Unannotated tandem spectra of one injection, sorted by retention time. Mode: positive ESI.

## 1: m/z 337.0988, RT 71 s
335.1669 / 66, 335.0880 / 32, 331.2177 / 100, 331.0706 / 47, 321.0681 / 36, 315.9860 / 55, 313.2000 / 34, 310.1387 / 36, 291.9180 / 45, 290.9580 / 47, 276.9430 / 40, 274.1129 / 34, 265.0050 / 47, 240.9286 / 45, 224.9362 / 36, 223.0462 / 36, 218.0264 / 45, 202.1248 / 43, 143.0860 / 58, 143.0471 / 47, 140.9570 / 30, 135.0545 / 34, 130.0616 / 47, 112.8982 / 38

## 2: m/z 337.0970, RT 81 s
331.1040 / 59, 317.0936 / 51, 312.1990 / 68, 308.8999 / 61, 306.8831 / 73, 302.9413 / 56, 293.1332 / 49, 268.0502 / 46, 263.0858 / 41, 258.9066 / 39, 254.0543 / 71, 238.0312 / 61, 234.7811 / 100, 210.9975 / 54, 194.1261 / 39, 191.0219 / 39, 185.0257 / 56, 167.0347 / 85, 153.0239 / 54, 151.0164 / 68, 134.0583 / 63, 114.0908 / 49, 99.1165 / 98

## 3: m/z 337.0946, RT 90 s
331.2114 / 100, 314.1463 / 53, 311.1840 / 47, 309.9839 / 50, 300.0387 / 55, 295.0033 / 55, 293.0412 / 68, 290.0459 / 74, 283.0366 / 55, 265.0565 / 58, 254.9921 / 76, 250.9386 / 50, 248.0986 / 71, 246.0042 / 100, 242.0433 / 61, 210.0384 / 68, 206.1219 / 66, 191.0529 / 55, 188.1718 / 58, 160.0022 / 53, 148.0708 / 42, 120.9827 / 58

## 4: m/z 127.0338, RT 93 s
127.0373 / 100, 120.9789 / 9, 102.9672 / 16, 97.0231 / 8, 84.9615 / 90, 79.0209 / 9

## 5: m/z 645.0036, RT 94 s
598.2411 / 56, 594.0879 / 44, 574.5670 / 58, 574.0232 / 44, 570.1560 / 58, 565.9811 / 67, 559.8480 / 70, 553.2338 / 51, 536.9025 / 47, 535.6113 / 47, 525.9437 / 47, 523.2354 / 56, 520.0029 / 49, 506.9719 / 53, 503.3444 / 49, 494.5356 / 44, 492.7848 / 70, 480.1257 / 58, 466.8557 / 51, 462.9667 / 51, 462.9131 / 88, 431.1261 / 42, 406.0172 / 60, 398.4482 / 60, 379.8929 / 56, 378.7953 / 51, 364.8441 / 58, 340.9392 / 100, 328.0870 / 60, 286.1053 / 47, 283.9143 / 47, 273.3381 / 49, 256.9744 / 72, 254.0577 / 40, 248.9116 / 70, 191.0841 / 58

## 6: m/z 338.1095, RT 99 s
338.1046 / 100, 336.0630 / 17, 333.9408 / 14, 333.9125 / 22, 331.2138 / 29, 314.9207 / 19, 314.1414 / 15, 290.0491 / 16, 282.0269 / 12, 278.0055 / 19, 274.9194 / 19, 272.9562 / 26, 264.0120 / 31, 261.0042 / 12, 260.1148 / 27, 251.0451 / 19, 250.9435 / 20, 247.1231 / 20, 235.0215 / 19, 232.1088 / 20, 222.0525 / 15, 215.1724 / 14, 206.8855 / 15, 192.0245 / 14, 185.1643 / 15, 177.0125 / 16, 153.0541 / 18, 148.0392 / 22, 132.0815 / 19, 130.0672 / 19

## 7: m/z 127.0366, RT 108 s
127.0391 / 100, 124.0304 / 11, 115.0284 / 12, 113.0359 / 10, 108.0419 / 6, 102.9696 / 14, 84.9622 / 66, 84.0450 / 6, 82.0140 / 6

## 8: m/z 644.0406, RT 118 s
641.5018 / 100, 617.1956 / 32, 603.0194 / 35, 602.0052 / 61, 582.4565 / 25, 579.3624 / 26, 572.1426 / 35, 570.9382 / 25, 566.5166 / 29, 563.3290 / 32, 525.4849 / 32, 507.9848 / 26, 497.7167 / 36, 481.9923 / 26, 474.1435 / 30, 469.9347 / 30, 463.0806 / 39, 442.4551 / 51, 420.1175 / 31, 414.9979 / 30, 392.8398 / 24, 391.0264 / 40, 388.1267 / 27, 374.9489 / 26, 352.0604 / 27, 347.1957 / 25, 346.1589 / 37, 345.9865 / 38, 337.0187 / 48, 307.0922 / 29, 277.7016 / 32, 264.1035 / 24, 241.0504 / 33, 234.9142 / 30, 214.9487 / 24, 177.0503 / 24

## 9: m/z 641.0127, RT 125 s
623.0098 / 40, 622.0322 / 65, 601.9832 / 42, 600.9526 / 48, 564.0646 / 50, 560.6577 / 38, 555.4881 / 56, 553.7183 / 60, 543.8806 / 75, 537.8260 / 58, 527.5541 / 42, 485.0496 / 50, 476.9442 / 77, 476.7881 / 38, 465.2012 / 40, 462.0284 / 48, 460.1322 / 40, 451.7630 / 54, 441.0030 / 46, 428.8047 / 42, 422.9397 / 50, 407.9466 / 62, 407.2189 / 38, 398.0593 / 40, 386.9148 / 60, 379.0503 / 44, 373.9778 / 62, 354.0052 / 42, 334.9410 / 46, 325.0597 / 40, 310.0372 / 100, 304.9320 / 38, 289.9963 / 52, 274.1833 / 44, 231.0888 / 54, 174.0511 / 40

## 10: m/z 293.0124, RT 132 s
293.0095 / 100, 281.0823 / 9, 275.0906 / 5, 275.0637 / 6, 273.0143 / 7, 272.0601 / 8, 269.9758 / 5, 264.0580 / 14, 259.0472 / 5, 255.0323 / 6, 242.1182 / 10, 241.0356 / 10, 238.9373 / 6, 238.8606 / 4, 237.0260 / 6, 235.9732 / 6, 205.0261 / 6, 201.1211 / 16, 197.0102 / 5, 185.1030 / 4, 185.0484 / 5, 179.0010 / 6, 159.1104 / 7, 156.0074 / 6, 153.0516 / 5, 152.9120 / 9, 149.0546 / 8, 139.0375 / 21, 123.0436 / 7, 101.0742 / 7, 91.0531 / 6, 87.0464 / 9, 84.9591 / 8

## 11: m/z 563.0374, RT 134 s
514.3893 / 4, 499.1902 / 5, 363.0028 / 5, 311.0222 / 14, 295.0070 / 12, 294.0171 / 6, 293.0121 / 100, 292.9755 / 7, 271.0291 / 11, 156.0099 / 10

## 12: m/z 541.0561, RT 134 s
311.1908 / 4, 273.0310 / 11, 272.0290 / 8, 271.0305 / 100, 157.0149 / 5, 156.0082 / 40, 155.9781 / 5

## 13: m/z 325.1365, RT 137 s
325.1379 / 43, 323.1498 / 11, 311.1135 / 7, 307.1112 / 9, 305.0237 / 8, 291.1100 / 11, 279.0629 / 12, 278.0613 / 11, 271.0315 / 10, 267.9977 / 7, 263.9033 / 6, 261.1086 / 8, 261.0049 / 7, 257.1323 / 6, 255.1250 / 12, 253.0922 / 7, 228.8434 / 7, 225.0907 / 6, 223.0480 / 9, 219.0208 / 7, 211.0838 / 8, 209.0219 / 8, 208.0280 / 12, 202.1214 / 7, 201.0640 / 8, 197.0840 / 7, 191.0785 / 100, 182.0554 / 10, 177.0196 / 8, 175.1442 / 9, 165.0277 / 9, 147.0928 / 7, 145.0295 / 8, 135.0425 / 9, 99.0458 / 8, 81.0348 / 15

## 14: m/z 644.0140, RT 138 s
644.0122 / 100, 636.0322 / 5, 628.2576 / 6, 622.0617 / 5, 613.2238 / 6, 610.2026 / 7, 605.1646 / 5, 602.0153 / 12, 561.5836 / 8, 554.3526 / 5, 548.5712 / 6, 539.9861 / 5, 527.1490 / 6, 516.5731 / 6, 494.4632 / 5, 463.1314 / 9, 455.9837 / 8, 454.9572 / 8, 426.1015 / 7, 391.9736 / 7, 380.0382 / 6, 377.9539 / 7, 364.8859 / 5, 360.0482 / 5, 342.9168 / 6, 342.2379 / 5, 336.0728 / 5, 331.2179 / 6, 315.6881 / 9, 303.8499 / 7, 293.0698 / 8, 291.9778 / 5, 240.0308 / 7, 232.9822 / 5, 225.9185 / 6, 96.0462 / 5

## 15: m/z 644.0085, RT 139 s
644.0126 / 100, 640.9994 / 16, 631.2284 / 6, 622.4924 / 6, 602.0302 / 8, 600.7710 / 10, 545.5787 / 7, 542.9194 / 6, 515.9874 / 9, 507.5917 / 7, 485.0618 / 6, 476.9319 / 6, 473.1174 / 7, 443.3524 / 10, 442.1763 / 9, 422.3669 / 8, 404.9784 / 12, 402.1299 / 7, 400.9669 / 6, 397.2417 / 10, 393.0444 / 8, 366.4150 / 9, 356.1993 / 9, 351.9555 / 8, 350.0501 / 7, 338.1659 / 8, 331.9533 / 10, 329.1350 / 7, 319.2038 / 6, 313.0345 / 8, 312.1576 / 6, 307.1367 / 6, 274.8922 / 6, 244.1251 / 6, 211.9424 / 8, 191.0202 / 8

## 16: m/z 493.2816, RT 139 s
493.2801 / 100, 486.2528 / 8, 429.1990 / 7, 404.1862 / 9, 386.1199 / 7, 385.7751 / 9, 381.0682 / 10, 378.1809 / 7, 375.2129 / 10, 367.4512 / 8, 365.9409 / 9, 364.9444 / 11, 355.1289 / 13, 349.9175 / 7, 348.1145 / 17, 322.1467 / 11, 311.1306 / 11, 287.0455 / 10, 271.0214 / 11, 263.0713 / 7, 252.0676 / 7, 239.0198 / 7, 233.0997 / 13, 225.0813 / 10, 221.0191 / 8, 213.0853 / 12, 212.1782 / 7, 206.1200 / 7, 206.0214 / 10, 205.0981 / 9, 163.0299 / 9, 155.1175 / 17, 147.0423 / 14, 132.0374 / 7, 120.0545 / 12, 100.0780 / 8

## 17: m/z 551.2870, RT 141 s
551.2834 / 100, 548.7057 / 6, 547.3553 / 6, 521.5641 / 7, 502.5802 / 11, 481.9827 / 8, 475.4105 / 10, 457.4677 / 13, 452.2107 / 7, 439.5047 / 6, 435.1837 / 9, 422.0837 / 10, 419.1457 / 12, 407.9301 / 6, 372.1991 / 7, 363.1278 / 11, 354.2188 / 7, 352.0444 / 7, 345.1841 / 9, 344.8864 / 7, 343.0025 / 6, 319.0222 / 7, 312.0007 / 8, 307.0557 / 15, 291.0890 / 7, 260.0198 / 6, 258.1361 / 9, 234.8898 / 6, 229.0498 / 6, 201.0171 / 10, 193.1273 / 7, 171.1445 / 9, 162.0712 / 6, 130.1388 / 6, 130.1072 / 7, 85.0318 / 7

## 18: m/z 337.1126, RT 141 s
335.1508 / 51, 320.1570 / 45, 313.9543 / 42, 313.2011 / 73, 313.0505 / 80, 303.0938 / 45, 301.9035 / 44, 300.9752 / 38, 300.1268 / 53, 296.9715 / 45, 268.9847 / 42, 267.0761 / 44, 263.0263 / 78, 261.0861 / 56, 260.0793 / 100, 251.0759 / 47, 241.1318 / 60, 222.1100 / 35, 221.0181 / 36, 213.0401 / 44, 207.0575 / 53, 204.8904 / 45, 204.1048 / 80, 201.1137 / 42, 199.0749 / 44, 177.0575 / 51, 169.0905 / 36, 165.0518 / 49, 149.0077 / 53, 143.1209 / 55, 143.0834 / 45, 137.0535 / 38, 133.0644 / 44, 127.0796 / 53, 116.9891 / 49, 99.0458 / 45

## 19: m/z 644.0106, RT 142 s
644.0104 / 100, 642.2825 / 7, 641.0113 / 7, 634.9828 / 7, 617.1451 / 7, 602.0494 / 8, 583.0137 / 8, 554.1337 / 8, 547.6445 / 8, 538.0324 / 11, 534.9154 / 9, 519.6047 / 7, 514.9276 / 7, 509.1628 / 10, 473.3187 / 13, 464.1781 / 8, 427.9582 / 7, 416.1673 / 9, 410.0788 / 7, 380.0976 / 11, 375.9200 / 7, 372.0878 / 8, 359.1082 / 10, 343.0779 / 7, 331.9613 / 8, 329.1427 / 10, 282.1526 / 7, 269.1419 / 8, 239.0117 / 9, 224.9808 / 9, 219.8574 / 8, 216.1236 / 8, 202.0159 / 7, 195.0539 / 7, 186.0711 / 9, 125.9938 / 8

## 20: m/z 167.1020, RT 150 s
167.1035 / 20, 162.0046 / 16, 155.8031 / 8, 153.0589 / 9, 149.0157 / 5, 143.9960 / 34, 142.9639 / 5, 138.9927 / 17, 130.9980 / 7, 125.9888 / 11, 108.0555 / 4, 102.9668 / 13, 84.9611 / 100

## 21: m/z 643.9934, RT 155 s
642.2922 / 77, 573.1547 / 72, 561.6174 / 53, 541.4473 / 86, 525.1232 / 58, 465.9845 / 49, 465.5141 / 74, 458.9555 / 58, 456.4041 / 81, 452.0881 / 49, 446.0893 / 51, 442.1686 / 49, 441.4966 / 49, 441.0660 / 91, 432.9317 / 56, 429.5270 / 70, 418.8687 / 65, 398.9147 / 91, 383.9435 / 53, 383.1175 / 56, 377.9666 / 72, 375.3171 / 81, 372.9314 / 58, 364.2762 / 51, 356.3235 / 72, 339.9933 / 81, 337.1970 / 51, 329.7328 / 56, 328.3349 / 72, 314.1245 / 58, 305.0699 / 51, 285.1689 / 74, 269.1076 / 100, 213.0842 / 60, 141.1283 / 56, 136.0752 / 70

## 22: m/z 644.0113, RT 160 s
644.0132 / 100, 641.1164 / 6, 641.0079 / 14, 607.9312 / 4, 586.7109 / 5, 580.2968 / 5, 558.1840 / 4, 547.5950 / 6, 539.9920 / 5, 513.6146 / 5, 508.4739 / 4, 505.0522 / 5, 485.1792 / 5, 474.0888 / 5, 470.0476 / 7, 461.4981 / 5, 458.8363 / 4, 457.1221 / 5, 454.0588 / 10, 451.0244 / 5, 391.1659 / 4, 390.1323 / 7, 388.8138 / 5, 342.0305 / 7, 330.0514 / 4, 288.1689 / 5, 286.9480 / 6, 280.9831 / 4, 252.9851 / 5, 247.0625 / 6, 236.9098 / 7, 224.0614 / 4, 208.0576 / 5, 185.0752 / 5, 162.0526 / 5, 115.0382 / 8

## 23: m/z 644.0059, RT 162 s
644.0119 / 100, 641.0134 / 16, 614.6714 / 7, 592.7247 / 9, 572.9606 / 6, 524.0219 / 9, 518.9202 / 6, 508.1823 / 6, 503.0959 / 5, 480.0581 / 7, 473.9942 / 7, 466.2751 / 6, 461.9026 / 5, 459.8529 / 5, 453.4185 / 7, 448.1470 / 6, 422.4436 / 5, 422.3745 / 7, 421.1487 / 5, 412.0927 / 7, 407.4495 / 7, 368.9657 / 5, 324.0277 / 7, 315.0663 / 7, 295.0544 / 6, 253.1158 / 6, 245.9377 / 5, 230.9414 / 9, 223.0537 / 6, 215.1122 / 5, 211.0929 / 5, 206.0790 / 7, 177.0550 / 14, 175.1154 / 5, 136.9299 / 5, 97.0287 / 5

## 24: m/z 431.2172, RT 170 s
419.6652 / 42, 407.1840 / 41, 407.0100 / 41, 398.4391 / 41, 396.2439 / 44, 395.7113 / 56, 391.9043 / 44, 376.8147 / 37, 367.1085 / 35, 367.0746 / 39, 366.0164 / 62, 363.0937 / 52, 333.8924 / 37, 326.9391 / 41, 321.0606 / 35, 304.0571 / 51, 267.1707 / 100, 253.1495 / 80, 250.1440 / 77, 241.0495 / 38, 237.1296 / 55, 226.9285 / 35, 222.0346 / 51, 204.9727 / 73, 203.0055 / 41, 202.8659 / 42, 201.1230 / 49, 200.1294 / 35, 164.0698 / 46, 151.0752 / 38, 140.0768 / 35, 137.0585 / 44, 122.0329 / 42, 121.1058 / 41, 108.9145 / 55, 86.1022 / 75

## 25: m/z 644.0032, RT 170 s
644.0076 / 100, 641.2152 / 6, 641.0026 / 8, 636.2504 / 6, 621.9288 / 6, 609.2888 / 5, 573.0864 / 4, 572.8149 / 5, 562.3805 / 4, 548.5879 / 5, 547.9980 / 7, 541.1909 / 5, 540.4708 / 5, 538.5609 / 5, 536.3490 / 6, 518.0740 / 5, 459.6956 / 4, 448.1372 / 5, 448.0062 / 4, 446.9817 / 5, 424.0865 / 7, 414.6885 / 8, 384.1600 / 5, 374.1002 / 5, 369.0927 / 5, 352.9718 / 7, 346.1009 / 5, 321.9943 / 10, 316.9176 / 6, 309.0089 / 5, 227.1699 / 5, 213.9592 / 4, 186.0816 / 5, 183.0558 / 5, 169.1001 / 4, 165.9439 / 5

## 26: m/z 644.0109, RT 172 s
644.0065 / 100, 641.6061 / 5, 641.3763 / 6, 641.0309 / 7, 621.0436 / 7, 602.0302 / 10, 595.6551 / 5, 592.3687 / 7, 583.0278 / 9, 552.4858 / 6, 543.6180 / 8, 535.5943 / 6, 530.0848 / 6, 522.0461 / 8, 499.5779 / 6, 473.0016 / 7, 466.1299 / 7, 465.8853 / 11, 450.9617 / 10, 411.1055 / 8, 390.8637 / 6, 337.3701 / 6, 318.9717 / 6, 314.0529 / 8, 309.1948 / 5, 279.0763 / 5, 256.1323 / 5, 242.0351 / 5, 237.1313 / 6, 235.0770 / 5, 223.0495 / 5, 215.1201 / 5, 211.0692 / 5, 179.1169 / 5, 159.0875 / 5, 129.0620 / 6

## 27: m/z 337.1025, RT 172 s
337.1034 / 100, 335.1707 / 4, 334.1064 / 6, 331.2115 / 12, 317.0519 / 4, 313.1036 / 7, 311.7290 / 5, 308.1709 / 5, 305.0459 / 7, 292.8983 / 6, 285.0624 / 4, 281.3226 / 5, 270.3178 / 6, 262.1292 / 6, 248.1724 / 5, 238.8689 / 4, 233.1601 / 5, 228.0363 / 4, 215.1338 / 6, 207.0146 / 6, 194.1229 / 5, 182.0832 / 4, 164.0657 / 6, 159.0684 / 6, 148.0773 / 4, 145.1035 / 4, 120.0838 / 4, 116.1077 / 10, 115.0524 / 4, 86.0966 / 8

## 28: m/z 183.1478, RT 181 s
183.1468 / 74, 179.1245 / 6, 161.0990 / 12, 159.9676 / 29, 156.1376 / 100, 141.9574 / 6, 131.9751 / 8, 125.9628 / 4, 123.0615 / 5, 113.9642 / 7, 97.9589 / 7

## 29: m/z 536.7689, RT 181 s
535.2184 / 5, 528.7683 / 21, 528.2624 / 36, 527.7626 / 100, 516.3019 / 5, 506.6671 / 5, 493.7292 / 5, 471.0149 / 5, 457.1942 / 5, 448.3158 / 6, 446.1756 / 7, 428.0280 / 6, 415.3419 / 7, 414.3451 / 6, 402.9166 / 8, 395.1490 / 7, 372.9797 / 5, 370.7580 / 6, 365.8800 / 6, 361.1061 / 9, 348.1493 / 6, 344.3128 / 8, 339.7731 / 5, 260.0421 / 6, 211.9515 / 5, 211.1449 / 7, 202.1020 / 7, 191.1066 / 6, 175.1469 / 5, 166.0857 / 5, 163.0543 / 5, 157.0936 / 7, 140.0559 / 9, 121.0829 / 5, 112.0765 / 6, 85.0370 / 5

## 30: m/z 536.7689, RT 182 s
532.9182 / 5, 528.7787 / 8, 528.2670 / 46, 528.1813 / 5, 528.0593 / 5, 527.7614 / 100, 527.7102 / 10, 503.0350 / 5, 493.2840 / 5, 486.9483 / 6, 485.9086 / 5, 475.7498 / 5, 468.3617 / 5, 461.1092 / 6, 457.1951 / 8, 450.0847 / 5, 448.4166 / 6, 426.9358 / 5, 422.9335 / 6, 421.2258 / 6, 401.9047 / 5, 392.9359 / 8, 389.2563 / 5, 318.9792 / 6, 292.1747 / 6, 275.1328 / 10, 252.9700 / 6, 227.0857 / 5, 218.0724 / 5, 203.1211 / 5, 188.9448 / 6, 169.1319 / 5, 152.0722 / 6, 131.0567 / 5, 95.0031 / 9, 84.0809 / 11

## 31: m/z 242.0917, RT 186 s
242.0914 / 100, 230.0121 / 7, 217.9194 / 7, 216.0203 / 9, 215.0168 / 5, 214.0717 / 6, 212.0009 / 6, 211.0782 / 5, 210.0724 / 7, 197.0106 / 24, 196.0021 / 6, 192.0712 / 7, 188.0522 / 6, 179.0044 / 11, 176.0111 / 5, 174.0130 / 7, 169.0011 / 6, 160.9917 / 11, 151.0670 / 7, 150.9351 / 9, 150.0694 / 6, 138.0558 / 6, 137.0600 / 53, 136.9520 / 9, 131.0712 / 7, 122.0400 / 6, 106.0396 / 6

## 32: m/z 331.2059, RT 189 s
331.2083 / 100, 329.2050 / 9, 321.0854 / 4, 318.1478 / 8, 312.0577 / 6, 311.0555 / 4, 306.9344 / 4, 304.9120 / 6, 301.9629 / 6, 285.9321 / 5, 282.9279 / 7, 281.1144 / 4, 273.0577 / 4, 261.0355 / 6, 255.7976 / 6, 252.0484 / 4, 244.0549 / 5, 242.0683 / 4, 241.1511 / 5, 241.0011 / 4, 238.2105 / 4, 227.1092 / 4, 210.1170 / 5, 209.0443 / 5, 201.1059 / 5, 196.0936 / 4, 195.1131 / 5, 193.0463 / 4, 188.1231 / 5, 173.1007 / 4, 168.0983 / 5, 159.0250 / 4, 158.9920 / 3, 149.0594 / 17, 147.0431 / 4, 83.0865 / 6

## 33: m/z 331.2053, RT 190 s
331.2083 / 100, 327.9984 / 6, 323.6558 / 15, 321.1808 / 7, 320.0040 / 11, 309.9171 / 6, 300.0249 / 9, 299.0870 / 9, 298.0389 / 9, 297.8558 / 11, 288.9360 / 7, 283.9532 / 8, 280.9408 / 6, 278.0638 / 5, 275.1534 / 5, 274.9941 / 9, 271.0727 / 9, 266.2517 / 6, 256.1699 / 8, 255.2214 / 6, 241.1195 / 8, 225.2603 / 8, 225.1042 / 8, 222.0070 / 10, 189.0003 / 5, 181.0463 / 12, 170.9926 / 10, 169.0266 / 7, 167.0227 / 8, 152.9676 / 7, 150.0628 / 12, 149.0448 / 12, 149.0150 / 9, 132.0762 / 10, 105.0364 / 10, 97.0300 / 6

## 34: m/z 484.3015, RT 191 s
484.3028 / 100, 482.2693 / 12, 476.5717 / 7, 454.5055 / 6, 440.3102 / 9, 438.2926 / 15, 437.1938 / 9, 434.1425 / 6, 432.9380 / 7, 432.0414 / 6, 415.9732 / 8, 415.1643 / 6, 380.0395 / 5, 373.3472 / 6, 364.1356 / 11, 362.2513 / 5, 357.1888 / 5, 339.2174 / 5, 338.2362 / 7, 336.2234 / 11, 312.8610 / 5, 298.7538 / 6, 284.0706 / 5, 249.1546 / 6, 247.1226 / 5, 215.9608 / 7, 213.0665 / 6, 206.1090 / 9, 205.1534 / 5, 175.0746 / 6, 156.0779 / 6, 155.0764 / 6, 112.0868 / 5, 99.9851 / 5, 99.0805 / 6, 95.0707 / 7

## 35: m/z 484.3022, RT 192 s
484.3029 / 100, 482.7233 / 6, 482.0553 / 8, 481.2517 / 9, 467.1284 / 5, 448.5163 / 5, 439.2948 / 13, 438.2934 / 15, 438.2555 / 6, 423.2882 / 6, 414.9569 / 10, 394.9862 / 7, 354.4311 / 6, 344.4174 / 5, 344.1757 / 7, 341.0844 / 7, 335.2190 / 9, 325.1194 / 5, 313.8481 / 8, 277.1892 / 5, 259.0312 / 7, 251.1387 / 5, 230.0228 / 6, 227.1829 / 5, 210.8193 / 5, 206.1165 / 5, 195.0556 / 6, 170.9889 / 5, 156.0782 / 13, 155.1065 / 5, 147.0417 / 13, 136.0537 / 5, 123.1145 / 6, 120.0830 / 5, 110.0680 / 11, 93.0459 / 5

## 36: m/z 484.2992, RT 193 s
484.2993 / 100, 478.9618 / 5, 466.2155 / 4, 460.5086 / 4, 447.1622 / 5, 447.0991 / 5, 447.0008 / 4, 440.2979 / 6, 438.2893 / 7, 434.0842 / 4, 433.1716 / 4, 412.2171 / 4, 392.0404 / 3, 375.0982 / 8, 340.2154 / 4, 336.2251 / 7, 310.9743 / 4, 308.1128 / 4, 289.9430 / 4, 285.2292 / 4, 264.1551 / 5, 258.0427 / 4, 244.9241 / 4, 231.1356 / 4, 222.9370 / 6, 195.1173 / 3, 166.9842 / 3, 166.9635 / 4, 156.0766 / 14, 155.0047 / 6, 150.0554 / 4, 147.0454 / 6, 112.0870 / 4, 110.0717 / 4, 98.9851 / 4, 83.0634 / 4

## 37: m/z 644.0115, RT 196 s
644.0119 / 100, 642.2889 / 18, 641.9880 / 10, 641.3239 / 10, 641.0085 / 12, 627.2372 / 9, 538.5464 / 9, 530.3521 / 8, 528.0964 / 9, 519.3950 / 11, 505.1773 / 11, 500.0789 / 10, 499.0704 / 8, 492.1864 / 8, 480.0231 / 8, 476.9945 / 8, 453.8097 / 9, 439.5009 / 8, 429.0279 / 8, 426.1774 / 10, 388.0173 / 8, 387.9807 / 10, 385.0163 / 9, 384.9085 / 9, 352.0687 / 10, 340.2000 / 9, 316.1169 / 8, 311.0066 / 9, 310.1845 / 10, 195.1188 / 8, 167.9288 / 9, 146.1175 / 10, 135.0964 / 9, 132.0671 / 10, 129.1021 / 8, 84.9578 / 9

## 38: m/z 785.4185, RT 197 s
405.2037 / 21, 404.2031 / 100, 345.1811 / 5, 344.1837 / 15

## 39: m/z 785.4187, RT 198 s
533.3540 / 5, 406.2090 / 5, 405.2081 / 30, 404.2018 / 100, 404.1613 / 12, 344.1804 / 11

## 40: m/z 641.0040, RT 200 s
641.0070 / 100, 639.3222 / 65, 637.9728 / 98, 636.6868 / 70, 610.7264 / 70, 602.0504 / 90, 597.8754 / 55, 573.7416 / 60, 562.0200 / 70, 560.6595 / 70, 523.2740 / 83, 520.1534 / 65, 494.6575 / 58, 488.4491 / 80, 485.2569 / 55, 439.0199 / 95, 421.0549 / 70, 389.0807 / 73, 363.0587 / 58, 353.9939 / 55, 315.8333 / 58, 289.1891 / 58, 274.0818 / 58, 252.9722 / 67, 245.0853 / 100, 233.1707 / 55, 224.8323 / 60, 211.9862 / 65, 202.1160 / 80, 195.1058 / 88, 192.0734 / 55, 177.0472 / 92, 167.0215 / 52, 152.0728 / 73, 147.0818 / 67, 127.0377 / 58

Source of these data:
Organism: Homo sapiens
Instrument: impact
Sample: method: C18 reverse phase, ESI positive, Maxis Impact HD; extract: ethanol-water (9:1); time: day 18; material: feces; clinical group: healthy
Data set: Malawi Legume Study
Tags: Stool, metabolomics
